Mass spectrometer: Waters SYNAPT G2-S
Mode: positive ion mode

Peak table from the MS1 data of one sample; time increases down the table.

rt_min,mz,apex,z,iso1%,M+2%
0.08,279.094,2.4e2,-,-,-
0.08,180.978,1.7e2,-,-,-
0.08,477.263,1.6e2,-,-,-
0.09,150.111,1.5e2,-,-,-
0.09,156.958,1.4e2,-,-,-
0.09,187.127,1.4e2,-,-,-
0.10,171.989,1.7e2,-,-,-
0.11,240.233,1.8e2,-,-,-
0.11,175.985,2.8e2,-,-,-
0.12,131.974,2.9e2,-,-,-
0.12,447.269,1.5e2,-,-,-
0.13,175.625,1.8e2,-,-,-
0.13,269.966,1.7e2,-,-,-
0.14,290.910,2.0e2,-,-,-
0.14,149.023,1.6e2,-,-,-
0.14,240.234,2.3e2,-,-,-
0.15,513.309,1.9e2,-,-,-
0.16,288.912,2.6e2,-,-,-
0.16,256.961,1.8e2,-,-,-
0.17,187.125,1.9e2,-,-,-
0.17,252.939,1.6e2,-,-,-
0.17,492.280,1.4e2,-,-,-
0.17,125.107,1.9e2,-,-,-
0.17,179.035,1.5e2,-,-,-
0.17,269.967,1.5e2,-,-,-
0.18,129.101,1.8e2,-,-,-
0.18,279.090,1.5e2,-,-,-
0.18,211.912,1.4e2,-,-,-
0.19,174.987,2.0e2,-,-,-
0.19,113.964,1.9e2,-,-,-
0.19,256.963,1.5e2,-,-,-
0.19,159.971,2.2e2,-,-,-
0.19,137.987,1.8e2,-,-,-
0.19,98.961,2.6e2,-,-,-
0.19,171.113,2.1e2,-,-,-
0.20,59.061,1.4e2,-,-,-
0.20,209.914,1.6e2,-,-,-
0.22,290.908,1.3e2,-,-,-
0.22,171.989,2.1e2,-,-,-
0.22,199.179,1.4e2,-,-,-
0.22,513.309,1.4e2,-,-,-
0.26,167.154,2.2e2,-,-,-
0.26,70.958,1.8e2,-,-,-
0.26,354.940,1.4e2,-,-,-
0.27,131.929,1.9e2,-,-,-
0.27,331.212,2.7e2,-,-,-
0.27,139.988,2.1e2,-,-,-
0.27,492.284,1.8e2,-,-,-
0.28,125.108,1.5e2,-,-,-
0.28,240.233,2.8e2,-,-,-
0.28,448.253,2.2e2,-,-,-
0.28,252.938,1.8e2,-,-,-
0.28,175.625,1.8e2,-,-,-
0.28,179.034,1.3e2,-,-,-
0.29,150.113,1.5e2,-,-,-
0.29,325.209,1.5e2,-,-,-
0.29,205.160,1.3e2,-,-,-
0.30,279.093,2.2e2,-,-,-
0.30,477.262,1.4e2,-,-,-
0.30,139.123,1.5e2,-,-,-
0.30,250.941,1.3e2,-,-,-
0.31,301.283,1.5e2,-,-,-
0.31,421.234,1.8e2,-,-,-
0.31,171.113,1.6e2,-,-,-
0.31,194.118,1.3e2,-,-,-
0.32,342.719,1.5e2,-,-,-
0.33,98.961,2.0e2,-,-,-
0.33,171.152,1.9e2,-,-,-
0.33,132.959,2.7e2,-,-,-
0.33,171.148,2.1e2,-,-,-
0.33,125.107,1.4e2,-,-,-
0.34,267.967,1.7e2,-,-,-
0.34,174.985,1.6e2,-,-,-
0.34,137.987,2.8e2,-,-,-
0.35,199.180,1.7e2,-,-,-
0.36,513.308,1.6e2,-,-,-
0.36,308.709,1.7e2,-,-,-
0.36,104.992,3.0e2,-,-,-
0.36,125.108,1.7e2,-,-,-
0.36,447.271,1.6e2,-,-,-
0.37,96.960,2.6e2,-,-,-
0.37,113.951,2.1e2,-,-,-
0.37,448.251,1.9e2,-,-,-
0.39,331.213,2.8e2,2,43,-
0.39,159.970,2.2e2,-,-,-
0.39,98.961,2.0e2,-,-,-
0.39,279.093,1.4e2,-,-,-
0.40,492.275,2.1e2,-,-,-
0.40,129.102,2.7e2,-,-,-
0.40,175.626,1.9e2,-,-,-
0.40,269.966,1.7e2,-,-,-
0.41,131.973,2.4e2,-,-,-
0.41,113.964,2.4e2,-,-,-
0.41,149.023,2.2e2,-,-,-
0.41,343.222,1.4e2,-,-,-
0.41,448.258,2.3e2,-,-,-
0.42,194.118,1.3e2,-,-,-
0.42,267.966,1.7e2,-,-,-
0.42,133.974,1.4e2,-,-,-
0.42,301.284,2.5e2,-,-,-
